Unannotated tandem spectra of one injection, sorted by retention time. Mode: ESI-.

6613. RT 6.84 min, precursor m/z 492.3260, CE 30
492.323 (1.00)
435.262 (0.06)
434.266 (0.42)
433.264 (0.54)
263.088 (0.02)
219.030 (0.05)
187.216 (0.02)
96.960 (0.35)

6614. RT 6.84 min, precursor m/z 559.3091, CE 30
399.170 (0.40)
391.235 (1.00)
226.192 (0.32)
103.001 (0.33)

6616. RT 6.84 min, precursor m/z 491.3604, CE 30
436.270 (0.08)
435.264 (0.94)
434.265 (1.00)
433.264 (0.16)
331.264 (0.06)
330.204 (0.04)
219.030 (0.76)
117.021 (0.05)
98.956 (0.10)
96.960 (0.60)
63.007 (0.04)
57.957 (0.05)
54.928 (0.10)

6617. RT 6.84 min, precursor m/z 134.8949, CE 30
134.895 (1.00)
99.927 (0.01)

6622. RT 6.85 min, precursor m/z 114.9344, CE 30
114.934 (1.00)
97.932 (0.02)
71.014 (0.01)
52.916 (0.01)

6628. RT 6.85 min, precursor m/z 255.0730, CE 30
166.481 (0.76)
105.490 (1.00)
89.320 (0.94)

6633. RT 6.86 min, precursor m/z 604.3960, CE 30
551.311 (0.07)
393.193 (0.07)
116.929 (0.05)
98.956 (0.15)
96.960 (1.00)
67.052 (0.36)

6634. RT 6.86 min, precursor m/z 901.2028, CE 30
768.463 (0.17)
750.454 (0.44)
749.459 (0.12)
748.454 (0.15)
695.144 (0.16)
655.131 (0.22)
645.531 (0.14)
635.136 (0.17)
615.123 (0.16)
595.120 (0.22)
575.106 (0.19)
555.104 (0.18)
535.096 (0.16)
529.393 (0.19)
515.090 (0.19)
475.075 (0.14)
255.234 (0.16)
241.217 (0.14)
116.929 (1.00)
114.935 (0.29)
100.084 (0.24)
96.960 (0.36)

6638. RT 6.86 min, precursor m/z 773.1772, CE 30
641.002 (0.14)
567.124 (0.02)
467.086 (0.03)
427.071 (0.02)
309.281 (0.08)
295.267 (0.02)
284.270 (0.03)
283.264 (0.22)
282.253 (0.10)
281.249 (1.00)
280.238 (0.03)
279.234 (0.03)
277.219 (0.08)
255.233 (0.04)
196.895 (0.12)
178.884 (0.09)
168.043 (0.04)
152.996 (0.05)
117.929 (0.05)
116.929 (0.45)
101.025 (0.02)

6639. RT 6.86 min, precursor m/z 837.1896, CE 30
819.317 (0.69)
818.329 (0.66)
722.251 (0.28)
705.229 (0.20)
704.242 (0.27)
631.132 (0.27)
611.132 (0.22)
571.118 (0.26)
551.114 (0.30)
531.103 (0.27)
511.093 (0.28)
284.268 (0.31)
283.265 (0.54)
282.253 (0.27)
281.248 (0.32)
269.248 (0.34)
255.234 (0.40)
241.220 (0.20)
241.013 (0.47)
225.008 (0.28)
152.997 (0.30)
116.929 (1.00)

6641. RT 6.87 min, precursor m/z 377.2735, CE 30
309.521 (1.00)
237.655 (0.83)
92.501 (0.85)
91.715 (0.74)
90.426 (0.79)
59.305 (0.81)
52.548 (0.80)

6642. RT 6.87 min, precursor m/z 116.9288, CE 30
116.929 (1.00)
99.926 (0.02)

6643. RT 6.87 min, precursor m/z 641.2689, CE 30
595.374 (0.06)
522.106 (0.04)
509.316 (0.04)
508.322 (0.10)
506.324 (0.10)
505.323 (0.71)
471.214 (0.08)
470.219 (0.09)
464.280 (0.05)
463.274 (0.81)
391.237 (0.05)
176.922 (0.03)
173.992 (0.04)
171.980 (0.03)
116.929 (1.00)
99.927 (0.04)

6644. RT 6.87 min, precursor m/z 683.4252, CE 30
664.625 (0.07)
646.617 (0.06)
506.324 (0.15)
505.322 (1.00)
439.399 (0.13)
438.396 (0.48)
427.400 (0.20)
426.396 (0.68)
424.379 (0.07)
408.385 (0.11)
390.374 (0.05)
384.358 (0.21)
383.354 (0.88)
382.370 (0.23)
365.344 (0.08)
338.352 (0.11)
337.349 (0.44)
316.286 (0.05)
284.261 (0.13)
267.234 (0.25)
255.234 (0.27)
88.041 (0.05)

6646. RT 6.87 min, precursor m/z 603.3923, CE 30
557.426 (0.06)
96.960 (1.00)
67.052 (0.22)
66.940 (0.33)

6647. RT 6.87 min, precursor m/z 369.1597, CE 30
323.333 (1.00)
149.075 (0.32)
124.160 (0.38)
122.973 (0.36)
60.979 (0.35)

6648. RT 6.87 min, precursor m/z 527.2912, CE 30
481.287 (0.04)
465.257 (0.04)
395.236 (0.02)
394.241 (0.05)
393.236 (0.04)
392.238 (0.12)
391.235 (1.00)
391.169 (0.03)
116.929 (0.13)

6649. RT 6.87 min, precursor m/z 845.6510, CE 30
795.648 (0.03)
786.656 (0.18)
785.656 (1.00)
785.469 (0.04)
713.041 (0.06)
638.610 (0.04)
619.584 (0.02)
367.356 (0.03)
339.327 (0.03)
283.266 (0.03)
281.250 (0.10)
279.234 (0.07)
255.233 (0.03)
168.043 (0.29)
153.128 (0.02)
152.997 (0.03)
117.929 (0.04)
116.929 (0.42)
101.025 (0.03)
100.935 (0.03)
94.078 (0.02)
89.025 (0.03)

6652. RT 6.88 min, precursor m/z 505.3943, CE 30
505.395 (1.00)
96.960 (0.07)

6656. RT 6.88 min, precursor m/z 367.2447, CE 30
350.172 (0.14)
349.278 (0.14)
349.170 (1.00)
309.103 (0.14)
299.204 (0.19)
231.068 (0.07)
96.961 (0.07)

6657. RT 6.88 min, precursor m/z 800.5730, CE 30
277.218 (0.02)
117.929 (0.04)
116.929 (1.00)
99.926 (0.03)

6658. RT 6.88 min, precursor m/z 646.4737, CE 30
646.471 (1.00)
628.525 (0.13)
627.522 (0.13)
627.399 (0.01)
583.300 (0.04)
572.441 (0.02)
571.441 (0.13)
514.166 (0.01)
513.160 (0.01)
469.212 (0.07)
461.005 (0.02)
409.236 (0.01)
391.227 (0.02)
388.969 (0.05)
346.924 (0.03)
255.267 (0.01)
255.233 (0.20)
241.218 (0.02)
152.996 (0.06)
110.985 (0.01)
96.960 (0.07)
78.959 (0.03)

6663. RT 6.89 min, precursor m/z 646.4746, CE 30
646.468 (0.72)
629.527 (0.09)
628.522 (0.18)
584.301 (0.04)
583.299 (0.14)
572.447 (0.12)
571.442 (0.14)
470.214 (0.04)
469.212 (0.21)
461.006 (0.04)
409.240 (0.07)
391.226 (0.09)
388.968 (0.15)
346.921 (0.08)
269.249 (0.04)
256.237 (0.07)
255.233 (1.00)
241.217 (0.05)
152.996 (0.34)
96.960 (0.13)
78.959 (0.11)
71.943 (0.03)

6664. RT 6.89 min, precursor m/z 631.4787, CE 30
586.302 (0.15)
464.096 (0.06)
463.098 (0.09)
462.099 (0.13)
461.095 (0.04)
366.232 (0.05)
348.223 (0.05)
300.206 (0.37)
299.246 (0.03)
299.202 (1.00)
283.229 (0.14)
158.169 (0.03)
110.986 (0.04)
78.959 (0.05)

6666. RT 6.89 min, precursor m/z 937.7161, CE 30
767.468 (0.16)
749.459 (0.21)
682.635 (0.23)
627.258 (0.23)
626.257 (0.12)
613.230 (0.14)
541.210 (0.33)
540.207 (0.13)
526.187 (0.30)
505.319 (0.33)
383.351 (0.10)
299.202 (0.62)
281.250 (0.14)
280.238 (0.18)
279.233 (0.75)
277.220 (0.10)
255.233 (0.24)
253.219 (0.11)
241.219 (0.15)
117.929 (0.11)
116.929 (1.00)
100.934 (0.18)

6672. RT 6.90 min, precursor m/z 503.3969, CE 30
444.065 (1.00)
400.077 (0.83)
363.147 (0.44)
98.986 (0.45)
96.961 (0.53)
55.932 (0.56)

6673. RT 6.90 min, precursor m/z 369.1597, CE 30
323.334 (1.00)
97.856 (0.27)
97.271 (0.19)

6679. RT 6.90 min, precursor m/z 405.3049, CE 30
405.306 (1.00)
269.036 (0.02)
226.985 (0.02)
96.960 (0.05)
69.079 (0.02)

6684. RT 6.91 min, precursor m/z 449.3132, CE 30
391.218 (0.95)
271.033 (1.00)
269.036 (0.48)
160.005 (0.41)
123.131 (0.44)
104.965 (0.43)
74.945 (0.44)

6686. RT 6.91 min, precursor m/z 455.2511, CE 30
410.248 (0.09)
409.246 (0.92)
392.238 (0.10)
391.235 (1.00)

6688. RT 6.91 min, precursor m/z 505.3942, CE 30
462.099 (0.07)
461.099 (0.40)
108.844 (0.03)
98.964 (0.05)
98.957 (0.20)
96.960 (1.00)

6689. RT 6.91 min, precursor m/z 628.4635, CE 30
628.463 (1.00)
583.421 (0.01)
583.300 (0.18)
582.544 (0.01)
575.186 (0.01)
461.100 (0.09)
296.269 (0.02)
295.265 (0.05)
96.960 (0.09)

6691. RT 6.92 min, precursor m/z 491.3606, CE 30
445.354 (0.03)
434.266 (0.13)
433.264 (1.00)
331.269 (0.03)

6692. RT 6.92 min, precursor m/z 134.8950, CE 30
134.895 (1.00)
102.930 (0.01)

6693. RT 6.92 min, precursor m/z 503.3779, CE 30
503.379 (1.00)
96.960 (0.02)
56.044 (0.01)
55.932 (0.04)

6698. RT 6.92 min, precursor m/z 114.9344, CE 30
114.934 (1.00)
97.932 (0.02)

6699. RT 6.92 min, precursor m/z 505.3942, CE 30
463.099 (0.23)
462.098 (0.45)
98.964 (0.30)
98.956 (0.95)
96.960 (1.00)
66.928 (0.23)
57.058 (0.22)

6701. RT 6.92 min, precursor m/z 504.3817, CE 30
504.382 (1.00)
96.960 (0.24)
60.973 (0.01)
56.044 (0.04)
55.932 (0.06)

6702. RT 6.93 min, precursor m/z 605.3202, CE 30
525.365 (0.03)
392.250 (0.02)
350.239 (0.08)
181.891 (0.05)
180.891 (1.00)
116.929 (0.40)
100.934 (0.31)

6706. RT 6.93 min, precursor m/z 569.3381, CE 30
523.332 (0.04)
505.323 (0.03)
392.238 (0.11)
391.235 (1.00)

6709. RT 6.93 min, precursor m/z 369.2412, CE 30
323.334 (1.00)
323.154 (0.56)
209.068 (0.24)
168.989 (0.63)
54.945 (0.23)

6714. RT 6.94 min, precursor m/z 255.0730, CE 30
92.755 (0.93)
77.084 (1.00)
70.338 (0.90)

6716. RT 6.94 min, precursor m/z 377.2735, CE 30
291.721 (1.00)
147.032 (0.90)
126.161 (0.81)

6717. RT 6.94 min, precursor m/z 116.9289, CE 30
116.929 (1.00)
99.926 (0.02)

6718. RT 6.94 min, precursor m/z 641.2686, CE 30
508.327 (0.07)
507.323 (0.05)
506.326 (0.07)
505.322 (0.49)
471.214 (0.07)
470.214 (0.07)
469.216 (0.03)
464.276 (0.07)
463.274 (0.57)
367.185 (0.03)
247.131 (0.02)
117.929 (0.04)
116.929 (1.00)
96.960 (0.03)
96.049 (0.02)

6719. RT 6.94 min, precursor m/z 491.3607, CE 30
436.269 (0.07)
435.264 (1.00)
434.268 (0.40)
290.319 (0.06)
219.030 (0.67)
96.961 (0.24)

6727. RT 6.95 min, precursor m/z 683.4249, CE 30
664.626 (0.06)
646.614 (0.05)
506.323 (0.14)
505.322 (1.00)
439.399 (0.12)
438.396 (0.44)
427.400 (0.17)
426.396 (0.54)
424.380 (0.05)
408.386 (0.10)
384.357 (0.22)
383.354 (0.81)
382.370 (0.21)
378.372 (0.04)
365.344 (0.08)
338.352 (0.08)
337.348 (0.38)
284.260 (0.11)
280.265 (0.04)
267.234 (0.22)
255.233 (0.25)
88.041 (0.05)

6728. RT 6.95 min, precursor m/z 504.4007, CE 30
180.944 (0.30)
96.960 (1.00)
72.977 (0.25)

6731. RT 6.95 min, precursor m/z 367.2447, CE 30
349.171 (1.00)
240.200 (0.40)
115.841 (0.36)

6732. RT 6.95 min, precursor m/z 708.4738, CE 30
708.474 (1.00)
255.233 (0.01)
241.218 (0.01)
96.960 (0.01)

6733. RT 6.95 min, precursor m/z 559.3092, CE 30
391.237 (1.00)
319.177 (0.22)
308.845 (0.24)
282.693 (0.28)
227.204 (0.39)
101.935 (0.23)

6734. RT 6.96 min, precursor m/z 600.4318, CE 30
600.431 (1.00)
518.458 (0.01)
511.167 (0.01)
416.908 (0.01)
397.199 (0.01)
294.244 (0.04)
269.215 (0.01)
131.044 (0.01)
116.929 (0.01)
80.965 (0.03)
79.958 (0.01)

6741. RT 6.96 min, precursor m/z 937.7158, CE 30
891.628 (0.07)
767.467 (0.10)
751.469 (0.06)
749.458 (0.09)
741.332 (0.06)
682.638 (0.14)
627.257 (0.13)
626.257 (0.07)
625.259 (0.07)
612.223 (0.11)
542.213 (0.08)
541.211 (0.32)
540.203 (0.13)
526.187 (0.17)
281.249 (0.08)
280.236 (0.11)
279.233 (0.54)
255.234 (0.10)
241.219 (0.07)
116.929 (1.00)
100.934 (0.16)
99.926 (0.07)

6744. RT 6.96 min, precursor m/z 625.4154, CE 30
625.416 (1.00)
69.492 (0.04)

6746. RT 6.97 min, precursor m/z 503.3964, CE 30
473.391 (0.13)
459.088 (0.14)
444.068 (0.25)
442.085 (0.16)
400.076 (0.17)
144.891 (0.11)
96.960 (1.00)
55.932 (0.61)

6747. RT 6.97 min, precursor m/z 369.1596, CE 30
347.236 (0.31)
323.333 (0.88)
323.156 (0.84)
298.762 (0.37)
168.990 (1.00)

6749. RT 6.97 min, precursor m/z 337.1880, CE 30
291.184 (1.00)
282.154 (0.38)
55.932 (0.39)

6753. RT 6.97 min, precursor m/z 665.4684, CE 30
665.469 (1.00)
533.353 (0.01)
424.382 (0.01)
412.384 (0.01)
409.246 (0.01)
398.231 (0.01)
369.341 (0.02)
323.333 (0.01)
227.201 (0.01)
196.091 (0.01)
96.960 (0.01)
74.054 (0.01)
73.943 (0.05)

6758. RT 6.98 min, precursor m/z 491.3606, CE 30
436.264 (0.10)
435.265 (1.00)
434.268 (0.33)
370.796 (0.06)
283.263 (0.08)
280.234 (0.06)
219.031 (0.22)
96.961 (0.06)
93.074 (0.05)

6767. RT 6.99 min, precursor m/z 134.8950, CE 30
134.895 (1.00)
102.930 (0.01)
99.926 (0.01)

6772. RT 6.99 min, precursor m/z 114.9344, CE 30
114.934 (1.00)
97.931 (0.02)

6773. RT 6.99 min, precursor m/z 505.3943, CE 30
505.395 (1.00)
485.817 (0.01)
459.329 (0.01)
219.887 (0.01)
117.917 (0.01)
107.896 (0.01)
96.960 (0.02)

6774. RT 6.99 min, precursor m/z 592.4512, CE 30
592.450 (1.00)
461.007 (0.01)
352.234 (0.01)
351.242 (0.01)
334.213 (0.02)
333.210 (0.02)
279.234 (0.01)
258.216 (0.03)
257.213 (0.06)
80.966 (0.01)

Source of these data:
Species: Staphylococcus xylosus
Mass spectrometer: Thermo Orbitrap Exploris 120
Treatment: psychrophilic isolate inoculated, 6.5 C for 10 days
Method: negative ion mode
Group: psychrophile
Strain: isolate E63
Material: sterilized milk culture
This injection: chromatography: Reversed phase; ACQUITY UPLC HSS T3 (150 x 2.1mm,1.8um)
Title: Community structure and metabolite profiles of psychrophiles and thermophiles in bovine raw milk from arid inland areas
